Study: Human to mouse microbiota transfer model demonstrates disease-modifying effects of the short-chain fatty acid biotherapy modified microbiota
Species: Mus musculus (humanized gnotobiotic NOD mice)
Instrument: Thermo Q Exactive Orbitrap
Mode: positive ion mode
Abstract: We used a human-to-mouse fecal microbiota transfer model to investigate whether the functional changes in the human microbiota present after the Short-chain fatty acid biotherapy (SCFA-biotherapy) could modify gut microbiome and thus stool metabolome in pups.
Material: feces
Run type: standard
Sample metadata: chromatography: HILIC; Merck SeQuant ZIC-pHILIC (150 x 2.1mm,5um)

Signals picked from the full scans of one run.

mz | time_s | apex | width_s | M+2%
103.087 | 3 | 2.1e5 | 5 | -
340.192 | 5 | 1.4e5 | 10 | -
103.087 | 19 | 2.4e5 | 4 | -
340.327 | 19 | 1.3e5 | 8 | -
340.181 | 19 | 1.2e5 | 8 | -
103.087 | 27 | 2.2e5 | 7 | -
103.087 | 33 | 1.9e5 | 4 | -
103.087 | 42 | 2.7e5 | 4 | -
140.082 | 65 | 7.9e5 | 4 | -
137.082 | 65 | 5.5e5 | 5 | -
112.087 | 65 | 4.8e5 | 4 | -
122.071 | 65 | 4.8e5 | 4 | -
124.087 | 65 | 4.3e5 | 4 | -
110.071 | 65 | 4.3e5 | 4 | -
151.097 | 65 | 3.8e5 | 4 | -
154.098 | 65 | 3.7e5 | 4 | -
152.082 | 65 | 3.4e5 | 6 | -
136.087 | 65 | 3.2e5 | 5 | -
149.083 | 65 | 3.0e5 | 5 | -
123.067 | 65 | 2.9e5 | 5 | -
103.087 | 65 | 2.8e5 | 4 | -
126.066 | 65 | 2.7e5 | 4 | -
166.098 | 65 | 2.5e5 | 6 | -
156.077 | 65 | 2.4e5 | 6 | -
125.071 | 65 | 2.4e5 | 4 | -
138.067 | 65 | 2.4e5 | 6 | -
125.082 | 65 | 2.3e5 | 4 | -
128.082 | 65 | 2.3e5 | 4 | -
232.119 | 65 | 2.0e5 | 8 | -
168.114 | 65 | 1.8e5 | 4 | -
195.088 | 65 | 1.5e5 | 5 | -
202.109 | 65 | 1.3e5 | 6 | -
126.103 | 65 | 1.3e5 | 7 | -
204.124 | 65 | 1.2e5 | 6 | -
134.072 | 65 | 1.2e5 | 7 | -
138.103 | 65 | 1.1e5 | 4 | -
236.114 | 65 | 1.1e5 | 7 | -
216.124 | 65 | 1.1e5 | 10 | -
340.294 | 68 | 1.2e5 | 32 | -
340.191 | 79 | 1.3e5 | 15 | -
103.087 | 97 | 2.3e5 | 7 | -
112.087 | 104 | 6.7e5 | 4 | -
101.071 | 104 | 6.4e5 | 4 | -
113.071 | 104 | 5.7e5 | 4 | -
137.082 | 104 | 5.1e5 | 5 | -
122.071 | 104 | 5.0e5 | 4 | -
110.071 | 104 | 4.7e5 | 4 | -
151.097 | 104 | 4.0e5 | 4 | -
128.082 | 104 | 4.0e5 | 4 | -
123.067 | 104 | 3.6e5 | 7 | -
145.097 | 104 | 3.5e5 | 4 | -
124.087 | 104 | 3.4e5 | 4 | -
154.098 | 104 | 3.4e5 | 4 | -
152.082 | 104 | 3.3e5 | 4 | -
117.066 | 104 | 3.1e5 | 4 | -
126.066 | 104 | 3.0e5 | 4 | -
136.087 | 104 | 3.0e5 | 4 | -
127.087 | 104 | 3.0e5 | 5 | -
138.066 | 104 | 2.9e5 | 4 | -
97.076 | 104 | 2.8e5 | 4 | -
149.082 | 104 | 2.6e5 | 8 | -
167.093 | 104 | 2.4e5 | 4 | -
166.098 | 104 | 2.4e5 | 5 | -
114.066 | 104 | 2.2e5 | 5 | -
125.082 | 104 | 2.2e5 | 5 | -
115.087 | 104 | 2.0e5 | 7 | -
125.071 | 104 | 2.0e5 | 4 | -
175.098 | 104 | 1.9e5 | 6 | -
95.060 | 104 | 1.8e5 | 4 | -
100.039 | 104 | 1.7e5 | 4 | -
163.098 | 104 | 1.7e5 | 5 | -
99.055 | 104 | 1.6e5 | 6 | -
209.103 | 104 | 1.6e5 | 5 | -
143.082 | 104 | 1.5e5 | 5 | -
176.093 | 104 | 1.4e5 | 10 | -
195.088 | 104 | 1.3e5 | 5 | -
202.109 | 104 | 1.3e5 | 6 | -
141.066 | 104 | 1.1e5 | 7 | -
142.098 | 104 | 1.1e5 | 6 | -
232.119 | 104 | 1.1e5 | 10 | -
103.087 | 109 | 2.0e5 | 5 | -
340.316 | 110 | 1.1e5 | 52 | -
103.087 | 132 | 2.7e5 | 5 | -
88.076 | 140 | 2.4e5 | 59 | -
340.328 | 141 | 1.3e5 | 14 | -
340.203 | 143 | 1.1e5 | 23 | -
103.087 | 144 | 4.7e5 | 5 | -
128.082 | 144 | 1.4e5 | 8 | -
340.179 | 153 | 1.1e5 | 10 | -
340.294 | 157 | 1.2e5 | 62 | -
103.087 | 158 | 2.0e5 | 5 | -
103.087 | 164 | 3.1e5 | 4 | -
340.191 | 175 | 1.1e5 | 7 | -
100.112 | 181 | 1.1e5 | 77 | -
331.254 | 183 | 3.0e5 | 183 | -
537.030 | 188 | 6.6e5 | 16 | -
535.172 | 188 | 4.2e5 | 7 | -
86.470 | 188 | 2.8e5 | 7 | -
221.086 | 189 | 7.2e5 | 19 | -
86.359 | 189 | 3.7e5 | 6 | -
